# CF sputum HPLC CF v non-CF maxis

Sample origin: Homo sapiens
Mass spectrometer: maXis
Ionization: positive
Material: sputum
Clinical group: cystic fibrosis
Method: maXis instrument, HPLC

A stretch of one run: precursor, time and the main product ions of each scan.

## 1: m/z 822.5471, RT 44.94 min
strong (>30%): 754.5341 755.5332
medium (5-30%): 146.9812 184.0732 185.0678 226.9517 549.4913 571.4820 695.4562 696.4590 756.5477 756.6897 757.5503 820.5920

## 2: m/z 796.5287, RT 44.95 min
strong (>30%): 184.0741 728.5182 729.5262 730.5210 794.5022
medium (5-30%): 146.9811 164.0082 185.0751 226.9489 362.9255 669.4473 670.4448 754.5306 794.5826

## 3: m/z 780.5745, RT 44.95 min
strong (>30%): 146.9810 184.0743 597.4848
medium (5-30%): 226.9497 400.2530 577.5087 598.4897 599.5004 655.4652 714.5377 715.5341 721.4862 722.4780 723.4958

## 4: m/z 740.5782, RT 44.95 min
strong (>30%): 146.9813 184.0743 681.4832 728.5181
medium (5-30%): 211.1996 265.9655 535.5074 545.4531 546.4719 571.4669 601.5153 669.4500 682.4807 683.4921

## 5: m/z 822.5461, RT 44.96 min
strong (>30%): 754.5346 755.5355 756.5462
medium (5-30%): 104.1034 146.9801 162.9599 184.0734 226.9525 446.2574 571.4690 572.4717 695.4555 757.5563 820.5103

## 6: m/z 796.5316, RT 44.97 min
strong (>30%): 146.9823 184.0726 728.5201
medium (5-30%): 158.9666 164.0063 226.9512 545.4584 631.5574 669.4475 670.4493 729.5251 735.4951 794.4966 794.5799

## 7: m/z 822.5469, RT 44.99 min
strong (>30%): 184.0732 754.5367 755.5388
medium (5-30%): 146.9835 226.9530 362.9299 571.4755 695.4634 695.6111 696.4686 728.5281 756.5494 757.5432 822.5421

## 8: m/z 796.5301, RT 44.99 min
strong (>30%): 184.0717 728.5229
medium (5-30%): 120.9650 146.9819 164.0091 226.9558 545.4530 669.4593 670.4511 729.5242 730.5381 731.5328 754.5266 794.5629

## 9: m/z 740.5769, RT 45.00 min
strong (>30%): 146.9817 184.0729 681.4847
medium (5-30%): 226.9524 279.2710 362.9317 535.5082 536.5083 545.4542 669.4404 682.4866 683.4903 696.4759 728.5203

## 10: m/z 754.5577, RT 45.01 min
strong (>30%): 146.9824 571.4702 695.4615 696.4656
medium (5-30%): 184.0741 549.4883 550.4922 572.4739 697.4680
weak (<5%): 226.9541 361.2701 441.2339 573.4755 698.4719

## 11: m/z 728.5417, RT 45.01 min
strong (>30%): 146.9821 184.0737
medium (5-30%): 523.4719 545.4540 546.4568 669.4465
weak (<5%): 670.4526

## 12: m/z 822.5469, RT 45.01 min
strong (>30%): 695.4717 754.5345 755.5406
medium (5-30%): 146.9840 174.9409 184.0758 226.9518 449.3105 571.4619 695.5492 696.4668 728.5297 756.5413 822.5357

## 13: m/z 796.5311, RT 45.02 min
strong (>30%): 146.9814 184.0736 728.5211
medium (5-30%): 164.0080 226.9487 430.9137 611.4991 669.4453 670.4703 729.5233 754.5403 793.5847 794.5179 794.5681

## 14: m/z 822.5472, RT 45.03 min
strong (>30%): 184.0726 754.5350 755.5421
medium (5-30%): 104.1095 146.9772 158.9671 226.9477 242.9290 353.2334 571.4763 695.4702 696.4680 756.5331 757.5558

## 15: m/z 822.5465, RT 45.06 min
strong (>30%): 184.0740 754.5359 755.5355 756.5405
medium (5-30%): 146.9818 226.9505 571.4681 572.4828 695.4628 696.4650 723.5150 762.5425 818.6196 820.6102

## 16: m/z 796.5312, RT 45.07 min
strong (>30%): 184.0724 728.5201 729.5267
medium (5-30%): 146.9813 226.9521 362.9182 430.9139 545.4465 669.4451 670.4567 731.5186 735.4887 794.5070 794.5652

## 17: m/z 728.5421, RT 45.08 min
strong (>30%): 146.9820 184.0740
medium (5-30%): 523.4698 545.4523 669.4456 670.4525
weak (<5%): 361.2733 524.4744 546.4617

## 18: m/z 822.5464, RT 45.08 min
strong (>30%): 184.0746 695.4600 754.5317 755.5412
medium (5-30%): 146.9813 226.9509 399.2505 571.4615 669.4722 696.4713 754.8311 756.5452 757.5590 820.6467

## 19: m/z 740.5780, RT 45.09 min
strong (>30%): 146.9810 184.0719 681.4810
medium (5-30%): 147.9822 164.0061 226.9498 365.1297 535.5060 545.4443 558.5196 571.4729 669.4524 682.4896 728.5223

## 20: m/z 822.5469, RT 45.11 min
strong (>30%): 184.0729 754.5376 755.5402
medium (5-30%): 146.9839 147.9648 226.9525 362.9241 430.9263 571.4688 660.1226 673.5270 695.4655 756.5442 820.5944

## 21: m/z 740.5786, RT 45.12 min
strong (>30%): 146.9819 184.0734 681.4860
medium (5-30%): 164.0062 185.0744 186.0789 226.9523 365.1305 535.5081 545.4582 669.4418 682.4987 695.4675 728.5185

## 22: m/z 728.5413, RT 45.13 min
strong (>30%): 146.9819 184.0737
medium (5-30%): 523.4703 545.4538 669.4498 670.4508
weak (<5%): 185.0770 226.9511 361.2720 546.4584

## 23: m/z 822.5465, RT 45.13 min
strong (>30%): 184.0730 754.5376 755.5416 756.5482
medium (5-30%): 146.9836 185.0787 226.9506 571.4641 695.4612 696.4803 697.4901 728.5171 782.5537 818.6118

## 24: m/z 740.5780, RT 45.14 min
strong (>30%): 146.9818 184.0736 681.4854
medium (5-30%): 185.0766 226.9512 535.5058 536.5165 545.4572 549.4900 669.4467 682.4919 683.4802 695.4587 728.5244

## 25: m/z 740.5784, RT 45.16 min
strong (>30%): 146.9819 184.0729 681.4845
medium (5-30%): 164.0051 185.0795 226.9517 265.9571 535.5120 536.5038 545.4575 557.4950 682.4881 695.4689 728.5273

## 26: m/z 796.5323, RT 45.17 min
strong (>30%): 184.0737 728.5201 729.5194 794.5897
medium (5-30%): 146.9821 185.9930 226.9506 362.9330 430.9179 611.4866 669.4528 735.5334 754.5342 794.5110

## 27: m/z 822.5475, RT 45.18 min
strong (>30%): 184.0719 754.5355 755.5400
medium (5-30%): 146.9808 549.4818 571.4727 572.4755 637.5273 695.4603 696.4596 697.4523 729.5172 756.5479 757.5496

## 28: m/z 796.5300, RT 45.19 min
strong (>30%): 146.9813 184.0729 226.9507 728.5209 729.5330
medium (5-30%): 164.0086 185.0751 430.9116 498.9117 669.4452 730.5325 754.5276 794.5213 794.5793

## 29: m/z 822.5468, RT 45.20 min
strong (>30%): 184.0729 695.4598 754.5353 755.5388
medium (5-30%): 146.9813 158.9622 185.0760 226.9562 482.2842 549.4841 571.4715 696.4699 756.5521 757.5508

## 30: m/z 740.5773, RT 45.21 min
strong (>30%): 146.9822 184.0733 681.4802
medium (5-30%): 185.0778 535.5118 536.5241 545.4540 549.4835 558.4949 571.4684 682.4889 695.4623 728.5250 729.5162

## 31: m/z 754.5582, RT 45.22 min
strong (>30%): 146.9822 571.4685 695.4616 696.4647
medium (5-30%): 184.0735 549.4863 550.4904 572.4732 697.4680
weak (<5%): 361.2702 439.2224 498.3007 573.4779 698.4695

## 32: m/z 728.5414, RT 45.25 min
strong (>30%): 184.0735
medium (5-30%): 146.9816 523.4682 545.4542 669.4444 670.4495
weak (<5%): 185.0737 226.9520 546.4538

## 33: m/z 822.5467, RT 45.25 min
strong (>30%): 184.0738 754.5356 755.5353
medium (5-30%): 146.9819 158.9646 185.0758 446.2599 549.4791 695.4570 696.4693 756.5368 757.5774 818.6227 820.5903

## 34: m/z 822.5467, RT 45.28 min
strong (>30%): 754.5345 755.5391
medium (5-30%): 146.9812 158.9624 184.0729 226.9479 272.9830 571.4693 572.4732 616.5832 695.4631 697.4803 756.5414 819.6251

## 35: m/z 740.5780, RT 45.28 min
strong (>30%): 146.9807 184.0732 681.4774 728.5169
medium (5-30%): 147.0013 162.9574 185.0786 226.9497 535.5056 558.4941 571.4732 669.4354 682.4836 695.4616

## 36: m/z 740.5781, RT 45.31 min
strong (>30%): 146.9821 184.0736 681.4802
medium (5-30%): 226.9527 399.2504 535.5024 557.4825 571.4717 601.5205 669.4402 682.4814 684.4693 695.4634 728.5248

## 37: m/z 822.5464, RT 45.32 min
strong (>30%): 754.5369 755.5391
medium (5-30%): 146.9831 184.0735 226.9508 572.4684 695.4610 696.4612 696.5065 755.7330 756.5423 818.6173
weak (<5%): 498.9070 571.4572

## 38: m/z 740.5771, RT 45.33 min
strong (>30%): 146.9819 184.0742 681.4832
medium (5-30%): 164.0054 185.0770 226.9499 399.2494 535.5101 571.4708 669.4489 682.4854 695.4496 728.5334 732.5489

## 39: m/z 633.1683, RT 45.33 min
strong (>30%): 226.9525
medium (5-30%): 158.9661 184.0793 225.0570 227.9558 252.8804 355.2918 362.9325 377.2704 629.5090
weak (<5%): 261.1094 282.2448 294.9344 376.1977

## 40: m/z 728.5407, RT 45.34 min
strong (>30%): 184.0736
medium (5-30%): 146.9812 523.4703 545.4518 669.4441 670.4528
weak (<5%): 361.2727 546.4581

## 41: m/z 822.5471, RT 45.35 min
strong (>30%): 184.0730 695.4596 754.5373 755.5445
medium (5-30%): 137.1378 146.9806 158.9646 185.0866 226.9509 362.9253 549.4908 571.4752 696.4678 756.5535

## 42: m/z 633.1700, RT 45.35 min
strong (>30%): 226.9510
medium (5-30%): 158.9639 226.7361 228.9568 357.0774 363.9399 561.3251 572.3252 579.5105 631.3481 631.4489 631.5919
weak (<5%): 282.2812 294.9370

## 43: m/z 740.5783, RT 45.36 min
strong (>30%): 146.9807 184.0734 681.4846
medium (5-30%): 265.9598 430.9173 535.5098 549.4832 557.4897 601.5103 669.4408 682.4838 696.4828 728.5253 738.5478

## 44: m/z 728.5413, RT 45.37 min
strong (>30%): 146.9820 184.0740
medium (5-30%): 523.4694 545.4535 669.4460 670.4511
weak (<5%): 185.0771 362.2758 546.4558

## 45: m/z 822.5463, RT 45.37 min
strong (>30%): 184.0732 754.5386 755.5391
medium (5-30%): 146.9801 362.9136 500.3022 571.4798 695.4598 697.4576 729.5385 756.5479 757.5397 818.5807 820.6252

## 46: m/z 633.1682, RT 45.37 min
strong (>30%): 226.9509
medium (5-30%): 158.9641 210.1203 224.0619 227.9550 294.9771 355.0631 362.9233 592.8973 609.5738 631.4218
weak (<5%): 211.2053 294.9364 500.7782

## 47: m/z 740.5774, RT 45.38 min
strong (>30%): 146.9823 184.0730 681.4785
medium (5-30%): 185.0738 226.9497 365.1297 399.2483 523.4598 535.5034 545.4464 571.4676 682.4901 695.4620 728.5167

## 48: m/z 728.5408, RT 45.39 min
strong (>30%): 184.0733
medium (5-30%): 146.9821 523.4704 545.4534 546.4575 669.4459 670.4527
weak (<5%): 361.2730

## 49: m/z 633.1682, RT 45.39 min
strong (>30%): 226.9516
medium (5-30%): 158.9645 362.9297
weak (<5%): 90.9828 129.9839 159.9666 167.8617 228.9551 301.2212 354.2809 528.0660 549.0065 559.5095 603.4492

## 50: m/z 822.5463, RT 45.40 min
strong (>30%): 146.9817 184.0731 754.5344 755.5386 756.5506
medium (5-30%): 162.9551 185.0815 294.9330 695.4567 696.4558 697.4601 729.4924 757.5389 820.6169

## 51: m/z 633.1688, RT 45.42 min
strong (>30%): 226.9518
medium (5-30%): 108.0863 158.9649 223.0780 227.9606 294.9416 327.8932 339.2477 351.2822 355.0804 362.9232 455.3229 567.3239 599.6893

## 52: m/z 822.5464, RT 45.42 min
strong (>30%): 754.5363 755.5416
medium (5-30%): 146.9799 184.0744 226.9552 302.9833 571.4671 572.4781 695.4560 696.4599 756.5480 763.5656 820.5798
weak (<5%): 698.4717

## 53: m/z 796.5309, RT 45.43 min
strong (>30%): 184.0728 728.5162
medium (5-30%): 146.9850 183.9687 226.9500 362.9280 430.9146 498.8961 611.4882 669.4397 729.5280 730.5229 794.5052 794.5527

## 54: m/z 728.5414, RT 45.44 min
strong (>30%): 184.0736
medium (5-30%): 146.9820 523.4700 545.4517 669.4447 670.4474
weak (<5%): 226.9516 361.2745

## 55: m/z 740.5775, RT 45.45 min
strong (>30%): 146.9827 184.0740 681.4831
medium (5-30%): 162.9523 164.0058 226.9525 279.2732 365.3116 535.5113 545.4566 557.4844 669.4487 682.4907 695.4648

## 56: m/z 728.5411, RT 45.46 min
strong (>30%): 184.0735
medium (5-30%): 146.9822 361.2753 523.4744 545.4526 546.4565 669.4452 670.4469
weak (<5%): 226.9516

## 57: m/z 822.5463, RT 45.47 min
strong (>30%): 184.0742 754.5380 755.5399
medium (5-30%): 146.9830 549.4955 571.4794 572.4616 695.4550 696.4669 697.4782 756.5469 757.5550
weak (<5%): 294.9294 505.3533

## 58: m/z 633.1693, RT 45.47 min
strong (>30%): 226.9515
medium (5-30%): 90.9790 158.9638 227.0358 227.9507 228.9540 362.9295 432.2726 562.4096 607.6855 631.3827 631.4667
weak (<5%): 339.2580 430.9178

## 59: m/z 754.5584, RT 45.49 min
strong (>30%): 146.9818 571.4691 695.4616
medium (5-30%): 184.0731 361.2739 549.4877 572.4740 573.4814 696.4659 697.4721
weak (<5%): 147.9833 389.3026 439.2242 550.4924

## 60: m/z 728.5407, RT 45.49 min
strong (>30%): 184.0737
medium (5-30%): 146.9822 545.4538 669.4468 670.4479
weak (<5%): 361.2731 362.2743 523.4736 546.4587
